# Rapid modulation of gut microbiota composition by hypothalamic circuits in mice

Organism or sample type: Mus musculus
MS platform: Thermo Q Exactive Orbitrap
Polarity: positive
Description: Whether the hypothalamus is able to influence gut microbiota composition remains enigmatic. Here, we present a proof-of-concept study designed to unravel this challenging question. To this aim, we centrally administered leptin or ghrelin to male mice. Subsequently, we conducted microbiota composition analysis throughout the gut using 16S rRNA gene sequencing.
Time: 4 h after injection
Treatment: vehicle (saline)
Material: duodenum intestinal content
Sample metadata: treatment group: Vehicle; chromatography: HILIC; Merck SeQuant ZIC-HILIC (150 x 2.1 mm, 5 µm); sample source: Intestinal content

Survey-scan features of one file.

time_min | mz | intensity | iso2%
6.16 | 130.109 | 1.5e5 | -
6.16 | 329.181 | 1.5e5 | -
6.16 | 330.238 | 1.3e5 | -
6.16 | 83.080 | 1.2e5 | -
6.16 | 471.354 | 9.4e4 | -
6.16 | 145.108 | 8.9e4 | -
6.16 | 280.263 | 7.8e4 | -
6.16 | 414.235 | 7.4e4 | -
6.16 | 718.535 | 5.8e4 | -
6.16 | 194.117 | 5.7e4 | -
6.16 | 167.118 | 5.6e4 | -
6.16 | 109.072 | 4.5e4 | -
6.16 | 126.091 | 3.9e4 | -
6.16 | 189.123 | 3.7e4 | -
6.21 | 286.274 | 1.6e6 | -
6.21 | 157.142 | 1.5e6 | -
6.21 | 288.217 | 9.1e5 | -
6.21 | 83.040 | 2.9e5 | -
6.21 | 263.142 | 2.5e5 | -
6.21 | 250.144 | 1.6e5 | -
6.21 | 574.313 | 1.1e5 | -
6.21 | 400.342 | 9.0e4 | -
6.21 | 478.316 | 7.3e4 | -
6.21 | 160.144 | 6.4e4 | -
6.26 | 102.066 | 5.6e5 | -
6.26 | 259.096 | 1.9e5 | -
6.26 | 382.258 | 8.9e4 | -
6.26 | 70.065 | 8.8e4 | -
6.26 | 373.106 | 8.3e4 | -
6.26 | 131.082 | 5.1e4 | -
6.26 | 108.081 | 4.0e4 | -
6.26 | 167.081 | 3.6e4 | -
6.32 | 130.159 | 1.3e6 | -
6.32 | 358.258 | 9.6e5 | -
6.32 | 272.258 | 6.0e5 | -
6.32 | 454.316 | 5.1e5 | -
6.32 | 286.201 | 4.9e5 | -
6.32 | 302.214 | 4.4e5 | -
6.32 | 74.060 | 4.3e5 | -
6.32 | 72.081 | 4.1e5 | -
